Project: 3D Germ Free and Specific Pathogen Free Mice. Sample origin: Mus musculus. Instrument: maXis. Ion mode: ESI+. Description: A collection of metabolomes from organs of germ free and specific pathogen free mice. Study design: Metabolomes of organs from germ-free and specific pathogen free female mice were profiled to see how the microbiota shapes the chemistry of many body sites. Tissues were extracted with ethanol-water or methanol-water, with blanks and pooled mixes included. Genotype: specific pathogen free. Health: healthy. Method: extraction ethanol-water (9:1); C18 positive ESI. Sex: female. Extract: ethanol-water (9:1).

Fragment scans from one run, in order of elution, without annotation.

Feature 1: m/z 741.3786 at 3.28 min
Peak m/z  I
183.1470  18
229.1548  19
230.1129  19
231.0978  18
302.1308  17
325.1861  62
440.2508  100
441.2513  21
511.2933  22
512.2709  32
558.2545  32
626.3122  31
627.3109  19
741.3769  27

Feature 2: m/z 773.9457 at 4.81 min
Peak m/z  I
86.0969  7
337.2584  11
462.2676  100
463.2680  54
466.3689  9
480.2766  96
481.2800  37
482.2852  9
498.2880  70
499.2953  18
500.2835  9
516.2983  47
517.3000  12
538.2905  7

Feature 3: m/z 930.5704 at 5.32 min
Peak m/z  I
86.0987  10
136.0732  11
200.1813  11
371.7122  11
414.9640  12
501.4592  11
504.2844  25
522.2839  100
523.2919  22
523.3810  10
524.2924  24
525.1834  11
540.7585  11
824.3683  11

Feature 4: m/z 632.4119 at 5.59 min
Peak m/z  I
223.1344  10
266.7854  8
276.2447  7
337.2527  8
355.2615  100
356.2650  39
373.2705  57
373.3266  8
375.2750  9
428.2646  10
431.2774  17
447.2390  10
465.2503  31
466.2574  7

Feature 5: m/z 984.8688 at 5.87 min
Peak m/z  I
215.1389  100
216.1437  12
279.1303  8
286.1789  10
287.1828  9
292.0997  8
486.2924  9
565.2227  9
743.1877  8
760.3505  8
777.4099  8
898.4881  8
964.1014  10
975.4798  9

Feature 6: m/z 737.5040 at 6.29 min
Peak m/z  I
84.0399  11
86.0962  16
104.1132  11
117.0965  10
126.0640  12
175.1190  13
184.0695  11
217.0827  21
242.0986  11
258.1439  18
315.1230  11
414.2318  11
627.3203  11
737.5000  100

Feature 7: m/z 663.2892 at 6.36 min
Peak m/z  I
86.0952  15
97.0647  17
104.1104  20
123.1109  14
159.0941  15
160.1137  15
163.1514  16
175.1596  26
209.1180  17
320.1574  16
337.2721  100
338.2723  53
489.0692  16
493.2632  16

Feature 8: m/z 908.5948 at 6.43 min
Peak m/z  I
84.0818  17
104.1051  12
227.1711  17
311.1129  12
416.2897  21
457.2336  15
476.3492  13
497.2928  13
513.2565  18
516.1529  12
516.3057  100
517.3121  62
518.2959  14
547.2684  14

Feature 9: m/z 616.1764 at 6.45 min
Peak m/z  I
140.0651  16
219.1480  13
227.1324  13
250.7987  13
337.1036  17
383.8950  12
457.2325  20
483.6506  13
527.9394  13
557.1622  47
558.1758  18
559.1609  14
589.4970  12
616.1764  100

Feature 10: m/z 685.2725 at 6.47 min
Peak m/z  I
176.9928  22
195.0037  12
200.0999  10
204.1440  10
256.9612  13
269.0430  16
330.9926  36
337.2778  22
338.2701  12
349.0057  52
423.0399  10
531.2707  23
531.3161  11
685.2740  100

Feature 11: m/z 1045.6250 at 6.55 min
Peak m/z  I
104.1063  10
184.0732  59
507.2412  8
520.3364  25
521.3503  10
522.3515  8
544.3375  37
545.3420  17
566.3186  69
567.3239  27
568.2524  10
568.3387  100
569.3401  35
570.3365  10

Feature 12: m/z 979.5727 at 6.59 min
Peak m/z  I
155.0056  15
198.0519  17
337.2711  20
338.2718  20
361.2783  23
460.2740  31
478.2898  94
479.2942  35
484.2836  15
500.2719  25
502.2914  100
503.2998  56
520.3383  31
542.3221  35

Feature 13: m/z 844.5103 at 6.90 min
Peak m/z  I
104.1064  40
213.1711  11
398.2777  10
459.2536  14
460.2467  11
485.2668  18
496.3380  17
497.3576  15
518.3216  100
518.4040  11
519.3263  38
544.3533  22
769.4724  10
792.4310  10

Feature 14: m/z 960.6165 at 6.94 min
Peak m/z  I
184.0739  4
339.2892  30
340.2907  8
419.2578  6
462.3004  15
463.2990  7
480.3095  100
481.3121  21
482.3276  4
482.3552  5
502.2923  3
518.3246  4
522.3553  33
523.3607  8

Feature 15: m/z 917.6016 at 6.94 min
Peak m/z  I
216.0663  4
339.2900  35
340.2916  9
419.2522  8
420.2864  4
438.2979  46
439.3016  15
440.3107  6
462.2963  22
463.3023  6
480.3099  100
481.3124  31
482.3133  14
482.3549  8

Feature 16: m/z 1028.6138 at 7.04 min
Peak m/z  I
125.0348  9
485.2651  13
496.3431  9
502.3329  17
504.3389  16
510.3716  12
518.3165  11
519.3342  9
522.3546  35
544.3382  100
545.3390  62
546.3419  17
547.3717  12
1024.6566  9

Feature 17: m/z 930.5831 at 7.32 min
Peak m/z  I
124.0213  5
162.2006  4
197.0636  4
255.0603  5
341.3048  100
342.3086  14
371.2915  4
464.3204  5
471.2485  5
482.2615  5
482.3228  39
483.3325  7
493.2367  6
504.3035  5

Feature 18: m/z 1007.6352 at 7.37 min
Peak m/z  I
120.0764  22
184.0711  16
216.0599  17
291.7028  12
341.3037  42
342.3058  32
464.3247  17
482.3230  100
483.3316  30
487.2852  13
524.3696  34
525.3763  17
546.3497  15
548.2981  14

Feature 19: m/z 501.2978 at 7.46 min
Peak m/z  I
120.9678  5
145.9987  12
164.0081  6
244.9618  5
320.2284  5
337.0633  5
341.3077  12
346.9742  5
349.0165  5
443.2519  22
451.0132  5
461.2629  100
462.2651  24
501.2995  6

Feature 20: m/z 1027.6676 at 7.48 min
Peak m/z  I
104.1047  12
184.0743  5
235.0397  4
377.3247  4
413.0385  4
428.8992  3
487.2712  8
524.3705  4
525.3770  6
546.3519  100
547.3523  49
547.6817  3
548.3562  7
803.4588  4

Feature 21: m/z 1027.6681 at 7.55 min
Peak m/z  I
104.1066  15
275.0035  8
403.2354  8
487.2828  10
506.3535  9
524.3690  50
525.3691  25
546.3499  100
547.3627  12
548.3547  14
562.3240  8
604.3367  8
665.2561  8
968.5690  8

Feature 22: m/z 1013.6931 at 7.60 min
Peak m/z  I
104.0544  10
157.1319  11
524.3638  12
532.3743  11
546.3524  56
547.3586  49
548.3680  15
550.3863  100
551.3906  25
568.0018  9
572.3795  13
589.2892  9
635.8378  11
733.5696  10

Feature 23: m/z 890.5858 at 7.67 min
Peak m/z  I
159.0915  9
169.0202  9
187.1539  10
294.3164  11
294.3437  8
312.3380  11
448.3378  9
456.3398  9
464.5080  11
466.3301  100
467.3348  24
537.4759  9
546.3415  12
616.1780  11

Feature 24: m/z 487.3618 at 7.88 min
Peak m/z  I
87.9384  9
98.9815  11
123.1196  10
182.0117  10
205.2047  12
207.0627  10
286.1178  13
311.3022  11
342.1109  10
359.1501  10
360.1981  11
404.7025  12
407.9883  10
487.3603  100

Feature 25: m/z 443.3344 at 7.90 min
Peak m/z  I
99.0486  11
99.9846  9
109.1085  12
136.0732  16
142.9497  9
165.0533  9
173.1122  10
175.1108  11
199.0690  10
227.0301  9
269.1642  12
341.2031  11
441.1214  10
443.3343  100

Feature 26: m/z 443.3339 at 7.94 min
Peak m/z  I
86.0950  9
95.0869  9
119.0815  9
134.9809  10
141.0500  10
184.0797  10
185.0438  9
195.1008  9
226.1713  9
285.2306  13
398.4165  10
441.2891  12
441.3151  13
443.3346  100

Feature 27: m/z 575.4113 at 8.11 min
Peak m/z  I
146.9874  22
165.9894  15
176.9334  12
201.0881  14
208.1683  13
224.1134  13
242.2802  27
246.9663  13
249.1547  13
293.2361  13
335.1571  13
339.2857  15
409.0129  13
575.4155  100

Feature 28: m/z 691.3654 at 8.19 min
Peak m/z  I
178.1171  11
191.1202  16
251.1950  11
265.9484  11
321.2567  12
356.2173  10
379.2230  12
382.2523  13
409.2899  12
433.2640  11
573.2194  11
595.2580  13
636.3933  10
691.3643  100

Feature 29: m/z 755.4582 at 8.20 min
Peak m/z  I
140.0718  12
161.0554  17
225.0395  13
229.1886  14
241.0445  12
311.0983  12
331.0244  12
372.1681  13
412.0733  12
421.2074  13
431.2495  30
453.2339  100
455.2530  12
537.4072  12

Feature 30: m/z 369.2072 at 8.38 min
Peak m/z  I
87.0995  12
97.0665  12
101.0409  11
122.0455  13
136.0871  12
140.0625  13
153.1283  11
156.1713  12
172.0911  12
197.0688  13
268.2975  14
324.3271  100
325.3224  20
331.2128  11
